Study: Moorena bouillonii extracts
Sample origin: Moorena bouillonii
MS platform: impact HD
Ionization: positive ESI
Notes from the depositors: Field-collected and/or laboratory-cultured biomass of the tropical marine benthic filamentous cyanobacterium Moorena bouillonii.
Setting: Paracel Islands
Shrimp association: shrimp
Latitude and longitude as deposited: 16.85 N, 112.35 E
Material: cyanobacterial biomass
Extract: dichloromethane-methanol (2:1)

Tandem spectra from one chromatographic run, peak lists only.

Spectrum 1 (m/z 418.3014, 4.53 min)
m/z = 88.0449, 95.0569, 102.0613, 119.0590, 120.0760, 121.0770, 142.0605, 159.0942, 350.2961, 351.3044, 364.3133, 365.3164, 382.3219, 384.2596, 385.2648, 386.2758, 387.2815, 388.2731, 400.2865, 401.2967, 402.2890, 418.3033
Int. = 9, 6, 6, 5, 18, 11, 6, 5, 100, 20, 41, 10, 11, 64, 9, 53, 15, 15, 21, 6, 6, 12

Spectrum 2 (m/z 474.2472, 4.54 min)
m/z = 402.2915, 403.2963, 438.2695, 439.2716, 440.2667, 441.2697, 474.2457
Int. = 6, 1, 100, 25, 28, 4, 18

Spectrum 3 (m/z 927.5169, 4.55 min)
m/z = 402.2883, 438.2695, 439.2726, 440.2679, 441.2720, 474.2468, 475.2503, 476.2444, 477.2468, 478.2435, 479.2436
Int. = 1, 53, 13, 15, 3, 100, 28, 64, 14, 9, 1

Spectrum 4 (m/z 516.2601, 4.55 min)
m/z = 144.0775, 362.2966, 363.2998, 364.3051, 398.2748, 399.2779, 400.2725, 401.2759, 434.2535, 436.2514, 444.3029, 445.3072, 480.2815, 481.2852, 482.2793
Int. = 2, 54, 13, 1, 100, 26, 28, 6, 3, 2, 21, 6, 23, 5, 8

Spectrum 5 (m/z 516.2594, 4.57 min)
m/z = 144.0774, 362.2968, 363.3000, 398.2750, 399.2785, 400.2733, 401.2767, 434.2545, 436.2502, 444.3043, 445.3059, 480.2805, 481.2834, 482.2785
Int. = 2, 27, 7, 100, 26, 30, 4, 2, 1, 9, 2, 21, 5, 7

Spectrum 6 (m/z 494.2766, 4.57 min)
m/z = 95.0561, 102.0618, 130.0607, 131.0447, 144.0781, 162.0903, 163.0935, 362.2973, 363.3009, 384.2563, 390.2928, 391.2947, 398.2755, 399.2777, 400.2742, 401.2762, 420.2364, 426.2703, 427.2730, 428.2694, 429.2737, 434.2542, 435.2562, 436.2505, 437.2515, 438.2458, 458.2984, 459.3002, 462.2484, 463.2548, 464.2454, 494.2765
Int. = 1, 5, 2, 1, 7, 15, 1, 16, 4, 3, 8, 1, 100, 27, 27, 5, 1, 44, 12, 14, 2, 19, 5, 13, 2, 1, 4, 1, 8, 2, 5, 3

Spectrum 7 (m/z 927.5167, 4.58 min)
m/z = 398.2737, 402.2897, 438.2692, 439.2725, 440.2675, 441.2719, 474.2470, 475.2509, 476.2443, 477.2474, 478.2433, 479.2434, 480.2799, 481.2825, 482.2814, 518.2531
Int. = 1, 1, 51, 14, 16, 3, 100, 27, 65, 15, 9, 1, 3, 1, 2, 2

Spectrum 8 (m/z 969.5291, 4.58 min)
m/z = 398.2759, 399.2782, 400.2722, 434.2565, 436.2475, 438.2640, 444.3029, 445.3053, 474.2467, 476.2461, 480.2817, 481.2848, 482.2793, 483.2811, 484.2896, 516.2589, 517.2631, 518.2563, 519.2601, 520.2516
Int. = 21, 7, 7, 2, 1, 2, 7, 1, 3, 2, 100, 26, 30, 7, 1, 28, 11, 18, 4, 3

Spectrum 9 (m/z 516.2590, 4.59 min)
m/z = 362.2969, 363.2997, 398.2751, 399.2781, 400.2728, 401.2760, 434.2512, 436.2507, 444.3018, 480.2810, 481.2830, 482.2792
Int. = 10, 2, 100, 26, 29, 5, 2, 1, 2, 21, 6, 6

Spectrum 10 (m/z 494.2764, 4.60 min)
m/z = 102.0620, 130.0609, 131.0450, 144.0779, 156.0783, 162.0899, 163.0935, 362.2971, 363.2985, 384.2567, 390.2936, 398.2749, 399.2780, 400.2735, 401.2758, 426.2712, 427.2744, 428.2685, 429.2716, 434.2527, 435.2554, 436.2505, 437.2532, 438.2447, 458.2968, 460.2969, 462.2485, 463.2519, 464.2454, 494.2748
Int. = 4, 2, 1, 4, 1, 13, 1, 8, 2, 2, 3, 100, 25, 30, 4, 43, 10, 12, 2, 17, 6, 13, 1, 1, 4, 1, 7, 2, 5, 3

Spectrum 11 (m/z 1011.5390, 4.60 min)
m/z = 398.2747, 399.2774, 400.2737, 401.2744, 434.2528, 436.2474, 444.3023, 480.2812, 481.2848, 482.2802, 483.2813, 516.2590, 517.2613, 518.2555, 519.2598, 520.2563
Int. = 23, 5, 8, 2, 1, 1, 3, 100, 27, 30, 6, 33, 9, 21, 6, 3

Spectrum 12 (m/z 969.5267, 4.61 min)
m/z = 210.1328, 398.2764, 399.2799, 400.2701, 435.2613, 436.2510, 438.2606, 444.3062, 473.2995, 474.2472, 474.3217, 475.2953, 480.2820, 481.2831, 482.2794, 483.2815, 516.2571, 517.2599, 518.2548, 519.2624, 520.2524
Int. = 3, 29, 5, 8, 2, 3, 4, 5, 2, 5, 2, 2, 100, 24, 27, 7, 29, 9, 19, 6, 5

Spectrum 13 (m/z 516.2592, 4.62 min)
m/z = 362.2974, 363.3005, 398.2752, 399.2784, 400.2732, 401.2765, 434.2533, 444.3033, 480.2812, 481.2843, 482.2793
Int. = 8, 2, 100, 26, 29, 5, 2, 2, 20, 5, 6

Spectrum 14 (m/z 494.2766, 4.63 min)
m/z = 102.0625, 130.0607, 131.0451, 144.0784, 162.0905, 163.0940, 362.2974, 363.3007, 384.2591, 390.2935, 398.2754, 399.2791, 400.2736, 401.2768, 426.2715, 427.2748, 428.2696, 429.2731, 434.2536, 435.2562, 436.2506, 437.2549, 458.2993, 460.2970, 462.2492, 463.2522, 464.2476, 494.2774
Int. = 5, 2, 1, 4, 13, 1, 7, 2, 2, 2, 100, 25, 29, 5, 41, 11, 12, 2, 17, 4, 11, 2, 4, 1, 7, 2, 4, 3

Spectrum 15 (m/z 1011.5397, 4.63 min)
m/z = 398.2752, 399.2786, 400.2728, 401.2773, 434.2534, 436.2524, 444.3052, 480.2812, 481.2848, 482.2797, 483.2827, 484.2860, 516.2577, 517.2625, 518.2563, 519.2597, 520.2535
Int. = 23, 5, 7, 2, 2, 1, 3, 100, 27, 32, 7, 1, 33, 9, 19, 5, 3

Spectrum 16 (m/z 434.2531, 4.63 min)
m/z = 100.0827, 105.0423, 111.0510, 121.0763, 145.0815, 161.1094, 301.2006, 360.2277, 361.2311, 362.3000, 364.3130, 396.2049, 397.2024, 398.2012, 398.2750, 399.2782, 400.2743, 401.2737, 432.2559, 434.2539
Int. = 4, 3, 2, 2, 3, 3, 3, 5, 4, 7, 5, 12, 3, 8, 100, 30, 28, 6, 2, 9

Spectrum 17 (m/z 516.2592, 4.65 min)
m/z = 362.2974, 363.3002, 398.2752, 399.2784, 400.2734, 401.2751, 434.2533, 444.3030, 480.2809, 481.2835, 482.2787
Int. = 7, 2, 100, 26, 28, 5, 1, 1, 19, 5, 6

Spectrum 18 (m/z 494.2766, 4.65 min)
m/z = 102.0620, 131.0452, 144.0779, 162.0905, 362.2968, 363.2981, 384.2593, 390.2933, 398.2755, 399.2797, 400.2737, 401.2767, 426.2714, 427.2753, 428.2690, 429.2721, 434.2528, 435.2553, 436.2508, 437.2537, 458.2990, 460.2975, 462.2498, 463.2521, 464.2473, 494.2761
Int. = 5, 1, 3, 12, 6, 1, 2, 3, 100, 26, 27, 5, 42, 12, 11, 2, 18, 4, 11, 2, 3, 1, 6, 1, 4, 3

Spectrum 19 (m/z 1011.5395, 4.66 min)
m/z = 398.2756, 399.2790, 400.2732, 401.2763, 434.2533, 436.2513, 444.3042, 480.2818, 481.2846, 482.2795, 483.2809, 516.2588, 517.2630, 518.2562, 519.2587, 520.2546
Int. = 21, 5, 6, 2, 2, 1, 1, 100, 23, 29, 7, 31, 9, 18, 4, 3

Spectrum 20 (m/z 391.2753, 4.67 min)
m/z = 109.0736, 119.0586, 148.9987, 150.0011, 177.1401, 251.0286, 389.2398, 391.2727
Int. = 7, 5, 51, 6, 5, 7, 8, 100

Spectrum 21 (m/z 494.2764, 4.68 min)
m/z = 70.0317, 102.0621, 130.0613, 144.0778, 156.0794, 162.0904, 362.2966, 363.2999, 384.2585, 390.2939, 398.2755, 399.2786, 400.2734, 401.2762, 426.2711, 427.2749, 428.2695, 429.2746, 434.2529, 435.2556, 436.2502, 437.2530, 458.2972, 460.2982, 462.2501, 463.2522, 464.2470, 494.2770
Int. = 1, 5, 1, 3, 1, 12, 7, 2, 2, 2, 100, 25, 30, 5, 41, 10, 13, 2, 16, 4, 10, 1, 3, 1, 6, 2, 5, 3

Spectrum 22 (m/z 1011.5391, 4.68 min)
m/z = 398.2756, 399.2781, 400.2729, 401.2776, 434.2544, 436.2508, 480.2816, 481.2847, 482.2803, 483.2818, 484.2846, 516.2594, 517.2628, 518.2570, 519.2590, 520.2556
Int. = 20, 5, 7, 2, 2, 2, 100, 27, 30, 8, 1, 33, 8, 20, 5, 3

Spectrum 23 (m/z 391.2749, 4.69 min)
m/z = 79.0247, 95.0573, 123.0921, 149.0004, 150.0040, 389.2468, 389.2878, 391.2745
Int. = 4, 7, 7, 44, 4, 4, 6, 100

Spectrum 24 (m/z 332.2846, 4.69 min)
m/z = 71.0517, 79.0219, 81.0370, 85.0727, 93.0402, 95.0535, 103.0247, 105.0411, 106.0455, 122.0696, 124.0580, 211.1851, 228.2167, 332.2839
Int. = 2, 1, 2, 2, 1, 1, 4, 100, 11, 13, 2, 2, 4, 25

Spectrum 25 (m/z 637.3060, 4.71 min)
m/z = 83.0171, 147.0936, 189.1456, 239.0324, 295.0974, 337.0142, 338.0179, 352.1619, 355.0237, 393.0796, 394.0822, 398.2740, 449.1461, 469.1133, 470.1169, 525.1777, 526.1819, 527.1846, 581.2418, 582.2446, 583.2470, 584.2523, 634.4007, 637.3049
Int. = 1, 8, 1, 4, 2, 29, 4, 1, 1, 32, 5, 1, 1, 7, 2, 41, 11, 2, 100, 30, 6, 1, 2, 29

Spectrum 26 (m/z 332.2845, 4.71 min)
m/z = 81.0375, 88.0443, 95.0560, 103.0238, 105.0415, 106.0449, 109.0725, 122.0702, 123.0706, 228.2146, 332.2825
Int. = 2, 1, 2, 3, 100, 9, 1, 16, 1, 6, 13

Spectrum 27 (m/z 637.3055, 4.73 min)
m/z = 83.0177, 147.0935, 148.0973, 162.9933, 189.1439, 227.0300, 239.0320, 260.9799, 283.0966, 295.0977, 313.1097, 337.0140, 338.0146, 351.1619, 393.0798, 394.0827, 395.0861, 469.1132, 470.1166, 525.1780, 526.1812, 527.1851, 581.2417, 582.2447, 583.2472, 637.3057
Int. = 1, 8, 1, 1, 1, 1, 5, 1, 1, 3, 1, 34, 4, 1, 35, 7, 1, 8, 2, 40, 12, 2, 100, 33, 6, 30

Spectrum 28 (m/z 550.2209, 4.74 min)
m/z = 396.2592, 397.2632, 398.2566, 399.2594, 432.2373, 433.2411, 434.2345, 435.2373, 436.2322, 468.2140, 470.2139, 478.2651, 479.2682, 480.2621, 481.2635, 514.2432, 515.2454, 516.2403, 517.2421
Int. = 39, 9, 10, 2, 100, 24, 54, 9, 4, 3, 2, 14, 4, 3, 1, 28, 8, 18, 2

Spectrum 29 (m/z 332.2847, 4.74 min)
m/z = 95.0543, 103.0249, 105.0409, 106.0440, 109.0730, 122.0700, 228.2140, 332.2834
Int. = 4, 5, 100, 9, 3, 8, 4, 22

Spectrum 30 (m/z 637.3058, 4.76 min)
m/z = 83.0170, 133.0766, 147.0932, 161.1093, 162.9943, 189.1435, 227.0298, 239.0310, 283.0987, 295.0980, 337.0141, 338.0188, 355.0249, 393.0790, 394.0829, 395.0833, 449.1453, 469.1136, 470.1171, 525.1779, 526.1821, 527.1802, 581.2412, 582.2442, 583.2492, 637.3049
Int. = 1, 1, 10, 1, 1, 2, 1, 6, 1, 3, 40, 5, 1, 41, 7, 1, 1, 10, 2, 48, 13, 2, 100, 36, 6, 27

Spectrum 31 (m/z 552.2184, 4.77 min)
m/z = 396.2597, 397.2625, 398.2578, 399.2593, 432.2376, 433.2413, 434.2350, 435.2377, 436.2327, 437.2362, 468.2154, 470.2123, 478.2647, 479.2676, 480.2638, 481.2663, 514.2426, 515.2457, 516.2410, 517.2432, 518.2375
Int. = 39, 10, 11, 3, 100, 25, 63, 15, 9, 2, 2, 2, 14, 4, 4, 1, 31, 7, 19, 5, 3

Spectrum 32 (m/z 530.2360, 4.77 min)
m/z = 102.0623, 120.0750, 130.0617, 144.0783, 162.0902, 396.2587, 397.2641, 398.2573, 418.2220, 424.2545, 425.2574, 426.2520, 432.2368, 433.2403, 434.2349, 435.2373, 436.2330, 460.2331, 461.2365, 462.2311, 463.2338, 464.2301, 468.2156, 469.2187, 470.2122, 471.2152, 472.2111, 492.2581, 494.2559, 496.2108, 497.2155, 498.2076, 499.2123, 500.2033, 528.2366, 530.2357
Int. = 8, 2, 3, 5, 23, 23, 6, 7, 2, 7, 3, 4, 100, 25, 58, 16, 9, 41, 11, 24, 6, 4, 23, 6, 21, 5, 6, 4, 2, 9, 3, 8, 2, 3, 5, 5

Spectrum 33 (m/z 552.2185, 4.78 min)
m/z = 396.2594, 397.2634, 398.2574, 399.2605, 432.2376, 433.2407, 434.2351, 435.2377, 436.2329, 437.2348, 468.2161, 470.2140, 478.2651, 479.2691, 480.2637, 514.2426, 515.2456, 516.2406, 517.2422, 518.2387
Int. = 41, 11, 13, 3, 100, 26, 63, 16, 10, 2, 3, 2, 14, 3, 4, 25, 7, 16, 4, 3

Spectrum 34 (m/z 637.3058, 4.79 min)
m/z = 147.0934, 189.1448, 227.0292, 239.0303, 260.9784, 295.0971, 337.0145, 338.0177, 355.0219, 393.0790, 394.0825, 449.1478, 469.1138, 470.1164, 525.1774, 526.1808, 527.1844, 581.2416, 582.2446, 583.2469, 584.2543, 634.4039, 637.3053
Int. = 7, 1, 1, 5, 1, 2, 32, 3, 1, 36, 5, 1, 10, 2, 39, 13, 2, 100, 34, 7, 1, 1, 28

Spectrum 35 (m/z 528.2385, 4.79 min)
m/z = 102.0622, 130.0599, 144.0768, 162.0906, 396.2595, 397.2622, 398.2575, 399.2597, 418.2197, 424.2558, 425.2608, 426.2550, 432.2373, 433.2410, 434.2352, 435.2383, 436.2325, 460.2336, 461.2359, 462.2300, 463.2346, 464.2278, 468.2152, 469.2195, 470.2123, 471.2187, 472.2092, 492.2606, 494.2576, 496.2108, 497.2148, 498.2091, 499.2135, 525.3521, 526.3544, 528.2389
Int. = 7, 2, 4, 20, 22, 6, 5, 1, 2, 10, 3, 3, 100, 25, 57, 10, 6, 41, 10, 23, 5, 2, 25, 5, 22, 3, 3, 4, 3, 8, 3, 8, 2, 4, 2, 5

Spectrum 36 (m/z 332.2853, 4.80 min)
m/z = 95.0546, 103.0248, 105.0412, 106.0454, 122.0699, 165.0919, 228.2154, 332.2830
Int. = 5, 6, 100, 13, 20, 4, 5, 18

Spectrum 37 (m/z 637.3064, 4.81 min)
m/z = 83.0170, 147.0936, 150.9918, 161.1144, 162.9923, 189.1456, 210.1309, 239.0316, 240.0322, 243.0585, 260.9820, 295.0972, 296.1075, 337.0144, 338.0169, 339.0200, 393.0793, 394.0823, 395.0848, 469.1153, 470.1156, 471.1206, 525.1779, 526.1812, 527.1812, 581.2419, 582.2451, 583.2488, 634.4000, 637.3060
Int. = 2, 9, 2, 1, 2, 2, 2, 5, 1, 1, 1, 4, 1, 44, 5, 1, 42, 7, 1, 10, 3, 1, 48, 14, 1, 100, 36, 7, 1, 27

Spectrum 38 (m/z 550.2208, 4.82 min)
m/z = 396.2589, 397.2628, 398.2572, 399.2602, 432.2375, 433.2415, 434.2352, 435.2384, 436.2324, 468.2133, 470.2132, 478.2658, 479.2693, 480.2616, 514.2421, 515.2448, 516.2402, 517.2435, 518.2394
Int. = 36, 9, 10, 2, 100, 24, 54, 10, 5, 3, 2, 13, 4, 3, 28, 8, 15, 3, 1

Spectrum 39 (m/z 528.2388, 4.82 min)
m/z = 102.0627, 130.0597, 131.0455, 144.0778, 162.0903, 396.2603, 397.2621, 398.2619, 418.2236, 424.2548, 425.2578, 426.2497, 432.2374, 433.2404, 434.2347, 435.2383, 436.2314, 460.2336, 461.2374, 462.2304, 463.2356, 464.2295, 468.2144, 469.2191, 470.2124, 471.2170, 472.2110, 492.2618, 494.2577, 496.2117, 497.2134, 498.2072, 499.2088, 500.2059, 525.3517, 528.2408
Int. = 7, 2, 2, 3, 19, 22, 5, 7, 2, 11, 2, 2, 100, 25, 54, 11, 4, 44, 13, 24, 4, 2, 27, 6, 23, 4, 4, 4, 2, 10, 2, 9, 2, 2, 4, 4

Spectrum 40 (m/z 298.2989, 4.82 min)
m/z = 74.0259, 88.0450, 102.0616, 103.0639, 116.0815, 130.0983, 144.1145, 158.1315, 172.1472, 228.2161, 229.2192, 242.2343, 256.2493, 298.2988
Int. = 1, 3, 4, 1, 1, 1, 2, 2, 1, 65, 10, 1, 1, 100
